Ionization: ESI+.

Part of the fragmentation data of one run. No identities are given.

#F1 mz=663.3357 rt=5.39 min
663.339/100.0, 661.381/9.7, 661.347/8.5, 660.385/6.6, 648.379/4.2,
563.332/4.0, 475.230/17.7, 437.214/5.5, 350.200/4.3, 249.105/10.4,
228.129/6.1, 227.127/8.6, 207.062/3.8, 203.105/5.0, 191.110/4.2,
184.072/6.3, 133.086/9.9, 89.058/12.0

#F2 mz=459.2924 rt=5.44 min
459.293/100.0, 457.354/5.7, 457.315/10.9, 457.281/9.9, 457.232/6.0,
441.322/6.3, 439.198/4.1, 409.677/4.7, 402.222/4.9, 393.213/5.6,
311.223/4.4, 301.193/4.0, 293.229/4.9, 232.129/4.1, 202.096/5.2,
162.107/4.1, 147.111/4.3, 131.087/5.2

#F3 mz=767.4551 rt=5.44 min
767.456/100.0, 765.435/36.6, 764.427/15.2, 763.412/8.0, 579.354/10.1,
511.336/23.3, 437.216/10.3, 435.355/7.8, 372.239/7.8, 312.053/7.4,
264.188/11.1, 235.161/7.2, 227.131/7.6, 223.109/8.2, 206.130/8.0,
133.084/16.7, 107.088/8.6, 102.067/7.2

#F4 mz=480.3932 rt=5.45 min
480.393/100.0, 478.408/19.0, 478.328/7.2, 477.290/8.9, 451.190/5.6,
428.181/12.3, 423.176/15.0, 405.159/12.0, 394.308/6.0, 351.321/5.6,
350.317/24.8, 317.085/7.6, 282.292/7.1, 281.296/9.2, 200.097/9.8,
199.169/14.3, 153.092/8.5, 99.081/6.2

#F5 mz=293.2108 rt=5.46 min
293.214/100.0, 284.062/6.7, 282.289/4.8, 281.144/4.5, 262.129/5.0,
247.200/5.2, 236.106/4.7, 233.136/4.7, 233.117/4.7, 203.049/5.2,
165.130/6.1, 164.983/4.3, 159.116/7.8, 152.117/5.2, 151.113/28.7,
127.070/4.7, 123.082/4.3, 95.046/4.3

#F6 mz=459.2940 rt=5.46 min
459.293/100.0, 457.311/8.8, 457.257/7.2, 443.320/10.2, 439.351/6.0,
439.283/6.0, 418.219/6.0, 299.249/7.0, 281.142/6.4, 254.145/6.8,
242.088/6.4, 229.099/5.4, 224.160/5.8, 223.154/6.2, 201.152/7.8,
127.053/5.4, 113.111/8.4, 95.082/5.4

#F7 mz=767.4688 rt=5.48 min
767.472/100.0, 765.965/4.6, 765.429/18.9, 765.191/4.9, 764.486/4.0,
764.432/7.7, 764.395/4.1, 749.408/3.8, 579.351/5.5, 509.224/3.8,
426.254/3.8, 403.248/4.0, 308.112/4.3, 247.091/4.1, 227.128/6.1,
210.122/3.7, 147.080/4.1, 133.082/5.3

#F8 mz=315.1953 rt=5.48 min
315.197/100.0, 313.187/1.9, 273.147/2.4, 269.190/4.9, 227.144/7.1,
214.127/1.9, 213.130/7.7, 199.112/12.9, 188.116/9.2, 187.113/60.9,
171.079/4.1, 147.079/2.4, 145.064/2.8, 131.086/2.1, 129.068/2.8,
117.068/2.4

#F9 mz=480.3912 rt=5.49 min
480.393/100.0, 478.416/18.3, 478.313/4.1, 477.283/4.5, 423.176/3.7,
413.127/3.7, 406.166/4.5, 405.172/5.0, 351.320/21.0, 350.316/56.5,
281.294/11.7, 278.099/4.1, 273.957/3.8, 200.097/7.9, 199.165/14.3,
177.089/4.6, 99.044/3.8, 89.058/4.2

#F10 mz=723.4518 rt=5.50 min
723.449/100.0, 721.492/11.7, 721.410/38.9, 720.416/13.8, 707.383/9.9,
705.133/10.8, 701.538/14.7, 647.375/12.9, 535.333/15.0, 406.290/18.3,
323.151/9.9, 261.154/10.5, 249.175/11.7, 246.148/13.8, 187.108/11.7,
180.112/11.4, 177.114/10.8, 127.077/10.8

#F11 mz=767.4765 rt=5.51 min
767.475/100.0, 765.440/52.3, 765.398/29.7, 764.447/10.8, 725.148/7.2,
605.027/7.2, 579.348/7.2, 437.210/9.2, 425.247/8.8, 285.098/13.2,
228.132/7.8, 210.080/8.4, 189.115/8.8, 177.107/16.8, 128.116/7.8,
123.080/8.4, 95.087/11.0, 89.061/9.4

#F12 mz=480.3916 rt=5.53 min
480.393/100.0, 478.402/17.4, 478.344/3.9, 477.289/4.8, 445.317/4.1,
401.221/3.5, 369.330/4.2, 368.328/4.4, 352.331/3.9, 351.319/33.2,
350.316/81.1, 333.072/3.2, 282.279/5.6, 281.299/15.1, 240.267/4.2,
200.105/17.5, 199.164/4.3, 198.116/3.2

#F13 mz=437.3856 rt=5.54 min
437.385/100.0, 435.372/9.3, 435.321/12.6, 435.273/2.8, 435.233/2.3,
419.328/1.1, 394.353/1.7, 361.242/0.9, 243.160/1.1, 223.136/1.0,
160.068/1.0, 158.101/1.9, 157.096/17.4, 142.093/1.0, 139.085/2.7,
133.086/0.9, 121.071/0.9, 113.075/0.9

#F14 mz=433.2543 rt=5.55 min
431.238/22.6, 429.243/14.5, 405.162/15.8, 387.146/14.5, 372.194/15.4,
351.331/14.0, 333.256/14.9, 327.233/30.8, 325.314/16.7, 309.220/18.1,
245.156/14.5, 240.272/18.1, 229.167/26.7, 203.141/24.4, 193.125/14.5,
157.095/100.0, 155.081/36.6, 139.081/21.3

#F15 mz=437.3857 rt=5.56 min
437.385/100.0, 435.371/7.8, 435.320/18.0, 435.266/2.8, 435.236/2.1,
395.671/1.0, 350.319/2.0, 325.322/1.0, 324.307/1.0, 307.319/1.9,
305.045/1.0, 200.140/0.9, 169.095/1.1, 157.096/24.2, 155.080/1.3,
141.029/1.0, 139.086/3.7, 116.062/1.0

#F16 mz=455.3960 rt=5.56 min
455.396/100.0, 453.381/12.1, 453.332/8.3, 452.760/9.9, 447.747/8.1,
439.323/13.4, 436.389/7.6, 372.161/7.3, 335.025/7.6, 319.074/8.1,
283.278/8.1, 282.279/37.6, 271.084/8.3, 264.168/7.8, 164.115/8.3,
161.140/9.6, 157.099/18.2, 139.079/7.3

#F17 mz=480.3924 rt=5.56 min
480.392/100.0, 478.452/3.3, 478.412/21.9, 478.380/7.4, 477.289/5.8,
446.756/3.2, 383.350/4.4, 351.316/23.4, 350.317/69.7, 325.319/4.2,
281.292/10.9, 275.165/6.6, 269.212/3.3, 200.103/11.9, 188.105/5.1,
171.118/4.3, 137.067/3.4, 111.079/4.9

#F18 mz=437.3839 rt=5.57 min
437.386/100.0, 435.365/9.9, 435.323/7.4, 435.267/3.5, 435.229/0.9,
434.378/0.9, 427.707/0.9, 419.281/1.0, 342.668/1.0, 325.312/0.8,
213.129/0.9, 200.135/1.1, 182.128/1.2, 158.099/3.3, 157.095/17.8,
150.101/0.8, 143.113/1.4, 139.086/2.9

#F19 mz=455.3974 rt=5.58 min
455.394/100.0, 453.332/9.5, 453.264/8.8, 452.389/7.5, 429.738/12.4,
417.300/7.9, 417.141/8.1, 405.163/8.1, 283.275/10.4, 282.280/62.6,
265.192/9.7, 239.046/7.7, 192.151/7.5, 181.126/8.4, 174.124/15.8,
157.096/22.9, 135.076/7.5, 107.084/8.4

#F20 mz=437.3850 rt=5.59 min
437.385/100.0, 435.364/7.2, 435.319/12.4, 435.274/2.7, 435.229/1.3,
429.784/1.0, 413.058/0.9, 326.321/1.0, 325.318/4.7, 200.139/1.5,
195.994/0.9, 158.101/3.0, 157.096/13.4, 155.098/1.2, 155.080/1.5,
139.083/1.4, 131.087/1.1, 123.079/1.0

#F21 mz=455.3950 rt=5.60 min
455.393/83.1, 449.194/6.5, 437.373/8.1, 431.255/6.5, 430.196/6.2,
419.173/13.0, 369.192/6.0, 334.189/7.7, 326.306/6.0, 325.337/5.6,
284.287/6.7, 283.277/14.1, 282.279/100.0, 174.118/13.6, 159.078/5.5,
157.096/17.8, 121.100/6.0, 113.072/8.5

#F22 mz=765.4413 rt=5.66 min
763.440/100.0, 763.395/41.7, 634.231/25.7, 601.252/24.3, 597.329/21.5,
577.339/40.3, 568.429/22.2, 562.363/23.6, 559.308/22.9, 522.305/27.8,
371.213/21.5, 343.334/25.7, 275.206/30.6, 241.140/24.3, 219.139/39.6,
202.123/24.3, 133.084/29.9, 89.056/20.8

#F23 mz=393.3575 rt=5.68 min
393.357/100.0, 391.303/12.6, 377.311/8.7, 366.306/8.7, 335.215/9.4,
324.855/13.2, 298.129/10.3, 282.335/11.0, 281.298/25.2, 279.235/7.7,
263.079/8.4, 245.223/8.1, 215.179/8.7, 213.045/8.4, 156.114/7.7,
154.094/9.7, 141.107/9.0, 134.103/9.4

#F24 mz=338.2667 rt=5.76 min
338.269/100.0, 332.192/6.5, 322.187/6.5, 321.199/6.5, 319.278/8.6,
319.180/6.5, 317.183/7.8, 307.188/6.0, 303.196/6.5, 282.273/6.0,
255.216/5.5, 243.127/7.0, 240.028/6.8, 225.097/5.7, 189.042/6.3,
176.071/5.2, 115.049/6.3, 109.100/8.1

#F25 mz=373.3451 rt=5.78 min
373.346/29.0, 371.239/15.6, 371.162/44.4, 352.713/6.4, 349.874/5.9,
348.009/5.7, 331.017/7.7, 327.194/11.9, 305.915/6.6, 290.679/5.7,
283.286/25.7, 282.278/100.0, 217.078/9.4, 194.116/5.9, 191.129/6.2,
139.074/5.7, 137.136/9.7, 121.101/9.9

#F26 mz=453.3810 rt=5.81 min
453.377/100.0, 451.292/41.7, 421.201/10.3, 379.300/10.7, 341.250/11.4,
327.309/12.8, 282.284/52.7, 247.165/10.0, 215.138/12.4, 209.076/10.3,
205.165/14.5, 175.147/13.5, 174.121/19.7, 163.076/10.0, 133.083/12.1,
113.068/94.1, 109.103/13.5, 86.060/10.0

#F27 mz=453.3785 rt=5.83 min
453.382/100.0, 451.297/12.3, 451.261/18.8, 450.752/10.9, 437.352/14.7,
433.326/12.6, 313.283/10.6, 289.157/12.6, 282.281/46.3, 226.121/12.6,
215.148/13.8, 205.198/13.5, 187.127/11.1, 174.126/15.8, 157.096/32.3,
113.072/65.4, 95.051/14.1, 89.059/13.8

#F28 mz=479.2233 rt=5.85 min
477.280/81.6, 461.331/42.1, 456.220/100.0, 451.202/64.5, 448.667/44.7,
436.395/54.0, 434.526/38.1, 393.353/56.6, 377.350/59.2, 350.322/54.0,
339.285/40.8, 282.277/64.5, 282.181/40.8, 242.158/43.4, 225.122/50.0,
219.129/43.4, 157.126/40.8, 125.096/50.0

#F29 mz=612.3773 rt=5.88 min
612.380/100.0, 609.897/6.4, 609.850/9.1, 609.367/6.4, 595.344/6.7,
523.416/6.4, 363.283/6.2, 342.699/6.9, 317.210/13.8, 307.269/19.8,
307.233/6.4, 265.153/9.8, 243.119/6.9, 193.158/9.1, 173.112/7.2,
123.116/6.2, 121.099/7.9, 111.115/9.8

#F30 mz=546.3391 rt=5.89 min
546.339/100.0, 544.390/3.6, 544.330/9.6, 543.857/5.0, 543.829/5.2,
543.328/16.1, 527.305/3.1, 525.305/3.4, 357.238/4.3, 308.273/4.9,
307.265/32.7, 227.127/2.8, 222.141/2.6, 188.102/5.6, 177.111/8.8,
155.100/2.7, 133.085/10.3, 89.059/11.0
